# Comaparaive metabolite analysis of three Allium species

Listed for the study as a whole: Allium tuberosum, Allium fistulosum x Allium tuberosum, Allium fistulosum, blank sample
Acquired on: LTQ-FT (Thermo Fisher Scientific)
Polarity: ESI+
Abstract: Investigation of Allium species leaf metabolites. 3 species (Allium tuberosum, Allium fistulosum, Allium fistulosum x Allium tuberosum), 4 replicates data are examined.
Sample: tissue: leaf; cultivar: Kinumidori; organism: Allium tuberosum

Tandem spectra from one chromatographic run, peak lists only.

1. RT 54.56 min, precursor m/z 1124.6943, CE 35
TOP [>50%]: 1066.6381, 1065.6703 | HIGH [20-50%]: 1106.6672 | MID [5-20%]: 1105.6660, 1067.6866, 995.5957, 994.6023 | LOW [<5%]: 1096.7070, 1095.6262, 1062.7917, 1038.6785, 1037.6863, 864.6257, 863.4963

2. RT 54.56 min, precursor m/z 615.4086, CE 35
TOP [>50%]: 597.4146, 523.3144 | MID [5-20%]: 579.3390, 557.3749, 539.4572, 509.2137, 505.3488, 449.3163, 441.3059, 429.3389, 407.2477, 389.3160, 377.2715, 311.2349, 299.3199, 287.2256, 286.2426, 285.1619, 261.2209, 247.2983, 233.2729, 221.1841 | LOW [<5%]: 497.4373, 399.3221, 363.4027, 353.2155, 343.2866, 327.3660, 313.3053, 289.1926, 275.1717, 271.2119, 225.2110, 209.1463, 197.1296, 195.0260

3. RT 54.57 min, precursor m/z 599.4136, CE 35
TOP [>50%]: 507.3698 | HIGH [20-50%]: 581.3630, 221.1816 | MID [5-20%]: 563.4790, 441.2791, 299.2392, 281.2869 | LOW [<5%]: 493.3356, 489.4863, 431.1024, 419.3392, 415.3150, 401.3384, 391.4133, 387.2884, 377.3492, 373.3452, 365.2018, 364.2827, 359.3347, 345.2480, 329.2717, 325.2636, 291.1505, 287.2523, 277.1765, 261.2189, 259.0933, 249.3096, 247.0660, 235.2639, 223.2216, 209.1515, 207.2350, 203.2526, 197.1402

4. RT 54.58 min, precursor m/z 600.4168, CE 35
TOP [>50%]: 581.3539, 507.3561 | HIGH [20-50%]: 508.3878, 221.1145 | MID [5-20%]: 582.4810, 563.3294, 441.2972, 391.3304, 377.1979, 365.3376, 364.2953, 299.2330, 281.2581, 233.1445, 223.1696, 209.1990, 207.2214 | LOW [<5%]: 564.4250, 543.2998, 525.3026, 493.2341, 489.3080, 431.3715, 419.2755, 415.2828, 401.2393, 373.2349, 359.4176, 315.2821, 311.3001, 287.2183, 259.2575, 247.2137, 237.2372, 203.2582, 197.1514

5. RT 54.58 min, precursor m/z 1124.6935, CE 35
TOP [>50%]: 1066.7070 | HIGH [20-50%]: 1106.7074, 1065.8159 | MID [5-20%]: 1105.8486, 1067.6699, 995.6167 | LOW [<5%]: 1107.7025, 1096.6337, 1038.6664, 994.5497, 949.5952

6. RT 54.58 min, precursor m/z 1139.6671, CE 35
TOP [>50%]: 1081.6252 | HIGH [20-50%]: 1121.5759 | MID [5-20%]: 1082.6155 | LOW [<5%]: 1122.5845, 1111.6223, 1053.6506, 1010.5623

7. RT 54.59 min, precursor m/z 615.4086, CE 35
TOP [>50%]: 597.3904, 523.3978 | MID [5-20%]: 579.5127, 557.4199, 505.3226, 429.3040, 389.2977, 377.3157, 311.2527, 299.3091, 261.1151, 247.3072, 233.2703, 221.2355, 209.2584 | LOW [<5%]: 509.4425, 497.2966, 449.3161, 417.2284, 411.2144, 387.4000, 375.2618, 369.3334, 353.1943, 325.1639, 313.2887, 312.2852, 297.2953, 289.0977, 275.2394, 273.1355, 270.8908, 239.2777, 235.1591, 207.2246, 194.9946

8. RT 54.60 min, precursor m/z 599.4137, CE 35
TOP [>50%]: 507.3840 | HIGH [20-50%]: 581.3559, 221.1772 | MID [5-20%]: 563.3707, 441.3197, 391.2245, 377.3298, 299.1301, 281.2710, 233.2621, 207.1959 | LOW [<5%]: 493.3333, 489.3650, 431.2506, 415.3120, 401.3937, 365.2711, 364.2972, 359.3837, 313.1719, 311.2508, 287.1744, 275.1864, 273.3040, 271.1921, 261.2333, 247.2424, 236.9330, 235.2252, 225.1684, 223.2638, 211.2199, 209.2187, 203.1658, 195.0582, 181.0166

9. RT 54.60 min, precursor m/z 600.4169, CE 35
TOP [>50%]: 581.3472, 507.3688 | HIGH [20-50%]: 508.3613, 221.1078 | MID [5-20%]: 582.4853, 563.3913, 493.3378, 441.3716, 391.4180, 377.1558, 365.3279, 364.2154, 359.2945, 299.1825, 233.1043, 209.2663, 207.1970 | LOW [<5%]: 489.5040, 442.3555, 431.3770, 419.3270, 415.2699, 401.3644, 387.2749, 378.3186, 361.3088, 287.2267, 281.1210, 273.2503, 261.1881, 259.2854, 251.1644, 247.2739, 237.2034, 223.1072, 222.1126

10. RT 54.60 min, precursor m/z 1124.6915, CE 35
TOP [>50%]: 1066.6438 | HIGH [20-50%]: 1106.6482, 1065.7112 | MID [5-20%]: 1105.5902, 1067.6123, 995.5885 | LOW [<5%]: 1096.5820, 1038.7280, 1037.7831, 994.5869, 864.4722

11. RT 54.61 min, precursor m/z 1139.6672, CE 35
TOP [>50%]: 1081.5952 | HIGH [20-50%]: 1121.6039 | MID [5-20%]: 1082.6482 | LOW [<5%]: 1122.7307, 1111.7031, 1053.6199, 1010.5031

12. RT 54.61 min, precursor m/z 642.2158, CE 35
TOP [>50%]: 370.9035, 355.0799 | HIGH [20-50%]: 444.9334, 429.1942, 267.1241, 223.0585 | MID [5-20%]: 623.2787, 597.2617, 592.6180, 583.3937, 340.9787, 296.9934, 281.0871, 207.1590 | LOW [<5%]: 624.2973, 609.3268, 598.4494, 582.3736, 448.2263, 430.2961, 397.1981, 251.0822, 191.0977

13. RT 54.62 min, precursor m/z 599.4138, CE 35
TOP [>50%]: 507.4054 | HIGH [20-50%]: 581.3852 | MID [5-20%]: 391.3431, 287.2556, 281.3048, 221.1335, 209.1975, 207.1091 | LOW [<5%]: 563.3932, 545.5001, 493.3417, 489.1533, 441.3088, 419.3814, 415.3709, 401.3459, 387.2034, 377.3274, 373.3084, 365.2009, 364.2333, 347.2114, 317.1019, 313.3507, 299.2614, 285.2433, 263.2399, 251.1480, 247.1808, 237.2044, 235.2050, 233.1954, 225.2825, 223.2684, 203.2509, 197.2006

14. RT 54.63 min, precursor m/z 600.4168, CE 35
TOP [>50%]: 581.3969, 507.3290 | HIGH [20-50%]: 582.5119, 508.3113, 221.0756 | MID [5-20%]: 563.3968, 441.2543, 391.2421, 377.3518, 365.2828, 299.1867, 281.2274 | LOW [<5%]: 493.3154, 489.3835, 431.1946, 419.3516, 415.3342, 373.3130, 364.2995, 359.3967, 303.3485, 289.2779, 287.1743, 285.1582, 273.2841, 261.2224, 259.1795, 247.1590, 237.2137, 235.2578, 233.2784, 223.2814, 222.1570, 211.2649, 207.2435, 203.2263

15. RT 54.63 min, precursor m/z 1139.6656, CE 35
TOP [>50%]: 1081.5735 | HIGH [20-50%]: 1121.6112 | MID [5-20%]: 1082.6079 | LOW [<5%]: 1122.5787, 1111.5986, 1053.5863, 1010.5740

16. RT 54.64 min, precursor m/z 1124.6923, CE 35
TOP [>50%]: 1066.5947, 1065.6439 | HIGH [20-50%]: 1106.6755 | MID [5-20%]: 1105.6250, 1067.6143, 995.6199 | LOW [<5%]: 1096.7534, 1095.6658, 1038.6011, 1037.6036, 994.6232

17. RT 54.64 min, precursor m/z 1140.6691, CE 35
TOP [>50%]: 1082.6290, 1081.6188 | HIGH [20-50%]: 1122.6233, 1121.6027 | MID [5-20%]: 1010.5334 | LOW [<5%]: 1112.6218, 1111.5707, 1083.6155, 1054.6558, 1053.6458, 1011.6187

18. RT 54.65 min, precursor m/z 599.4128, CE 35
TOP [>50%]: 507.4246 | HIGH [20-50%]: 581.4316, 221.1750 | MID [5-20%]: 563.3068, 441.4441, 391.4394, 377.1763, 299.2316, 281.3133 | LOW [<5%]: 580.8262, 493.3391, 489.4120, 431.3547, 419.2971, 415.3201, 413.3076, 389.1371, 387.3037, 373.3793, 365.2858, 364.3521, 359.1730, 341.3049, 325.1249, 307.0848, 287.1964, 259.2524, 247.1412, 236.9646, 233.2465, 225.2739, 223.2174, 209.1578, 207.1112, 203.1856, 181.1629

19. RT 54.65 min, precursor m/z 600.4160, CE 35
TOP [>50%]: 581.4065, 507.3439 | HIGH [20-50%]: 582.4178, 508.4952, 221.1357 | MID [5-20%]: 563.3226, 489.4948, 441.3576, 419.4284, 401.2998, 391.3138, 377.2043, 365.3427, 281.2709 | LOW [<5%]: 543.3391, 525.2673, 493.3201, 443.4374, 431.4938, 392.2989, 379.1426, 373.3510, 364.2983, 359.3049, 311.2664, 299.2977, 287.2422, 260.9839, 247.1830, 239.2456, 237.1781, 235.2282, 233.2240, 222.0934, 209.1840, 203.1894

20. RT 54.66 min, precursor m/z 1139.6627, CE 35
TOP [>50%]: 1081.5726 | HIGH [20-50%]: 1121.5671 | MID [5-20%]: 1082.5581 | LOW [<5%]: 1122.6553, 1111.5980, 1053.5028, 1010.6211

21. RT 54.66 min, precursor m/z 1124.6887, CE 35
TOP [>50%]: 1066.6481 | HIGH [20-50%]: 1106.6943, 1065.6747 | MID [5-20%]: 1105.7626, 1067.6560, 995.6440 | LOW [<5%]: 1096.7419, 1038.7439, 994.6702

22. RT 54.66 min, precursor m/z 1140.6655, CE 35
TOP [>50%]: 1082.5969, 1081.6161 | HIGH [20-50%]: 1122.6353, 1121.5923 | LOW [<5%]: 1123.4879, 1112.6780, 1111.6096, 1083.5571, 1054.5878, 1053.6252, 1011.6615, 1010.6660

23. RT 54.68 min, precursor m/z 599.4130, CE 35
TOP [>50%]: 507.3322 | HIGH [20-50%]: 581.3693, 221.1086 | MID [5-20%]: 563.4322, 493.3392, 489.4054, 441.2139, 391.2157, 377.3900, 299.2929, 281.1019, 233.1574, 209.1926, 207.2152 | LOW [<5%]: 431.3048, 419.3767, 415.4114, 401.3418, 376.6932, 373.3341, 365.3394, 364.2457, 359.1751, 315.2228, 313.3121, 287.1691, 285.2638, 277.2411, 275.1751, 261.1755, 251.1376, 247.2936, 237.2042, 235.2784, 223.2439, 197.1790

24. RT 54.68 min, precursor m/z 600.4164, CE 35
TOP [>50%]: 581.3116, 507.2880 | HIGH [20-50%]: 582.4488, 508.3060, 221.1261 | MID [5-20%]: 564.4294, 563.3946, 493.2983, 489.4885, 441.3452, 415.2966, 391.2083, 377.2026, 299.2999, 287.2834, 281.1868, 247.2234, 237.2000, 233.1239, 207.1680, 203.2312 | LOW [<5%]: 543.5531, 431.3152, 419.4071, 417.2875, 401.3631, 392.3202, 378.2095, 364.2636, 361.0204, 325.3595, 285.2418, 275.1898, 273.1450, 223.2551, 222.1151

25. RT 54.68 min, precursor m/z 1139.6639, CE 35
TOP [>50%]: 1081.6222 | HIGH [20-50%]: 1121.6382 | MID [5-20%]: 1082.5392 | LOW [<5%]: 1122.7054, 1111.6659, 1053.5022, 1010.5793

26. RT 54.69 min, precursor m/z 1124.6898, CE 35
TOP [>50%]: 1066.6000, 1065.6121 | HIGH [20-50%]: 1106.6165 | MID [5-20%]: 1105.6157, 1067.7222, 995.6383, 994.6772 | LOW [<5%]: 1107.7733, 1096.6907, 1095.5961, 1038.6194, 1037.6665, 864.5118

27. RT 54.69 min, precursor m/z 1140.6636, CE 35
TOP [>50%]: 1082.5962, 1081.5988 | HIGH [20-50%]: 1122.6345, 1121.6752 | LOW [<5%]: 1112.5734, 1111.6643, 1083.5681, 1054.5710, 1053.6277, 1011.5891, 1010.5634

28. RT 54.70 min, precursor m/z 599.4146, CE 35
TOP [>50%]: 507.3591 | HIGH [20-50%]: 581.4351 | MID [5-20%]: 563.5013, 441.4604, 431.3674, 391.3687, 387.3015, 377.2698, 365.2374, 299.1606, 281.1257, 221.1764, 207.1578 | LOW [<5%]: 541.4792, 493.3111, 415.2543, 383.2852, 375.3485, 373.3204, 364.4399, 355.2806, 341.2552, 321.2301, 315.1306, 313.3663, 311.2484, 287.1946, 275.2427, 273.2955, 261.1134, 247.2520, 237.2003, 235.2108, 233.2712, 209.1595, 181.1446

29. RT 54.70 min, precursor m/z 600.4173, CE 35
TOP [>50%]: 581.3955, 507.3144 | HIGH [20-50%]: 582.4197, 508.3410, 221.1936 | MID [5-20%]: 563.4044, 441.3506, 431.3610, 419.3981, 391.1939, 377.2250, 365.3415, 299.3750, 281.2603, 261.1785, 233.1960, 209.1962, 207.1908 | LOW [<5%]: 489.2278, 417.3305, 415.3573, 378.4295, 373.1686, 361.3920, 359.3971, 325.1962, 313.1728, 287.3268, 286.2927, 285.1683, 275.2274, 263.2656, 247.0116, 235.2720, 203.1573, 197.1816

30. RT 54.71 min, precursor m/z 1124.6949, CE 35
TOP [>50%]: 1066.6395, 1065.6416 | HIGH [20-50%]: 1106.6598 | MID [5-20%]: 1105.7078, 1067.7363, 995.5846 | LOW [<5%]: 1096.6565, 1095.7368, 1038.7057, 994.5387
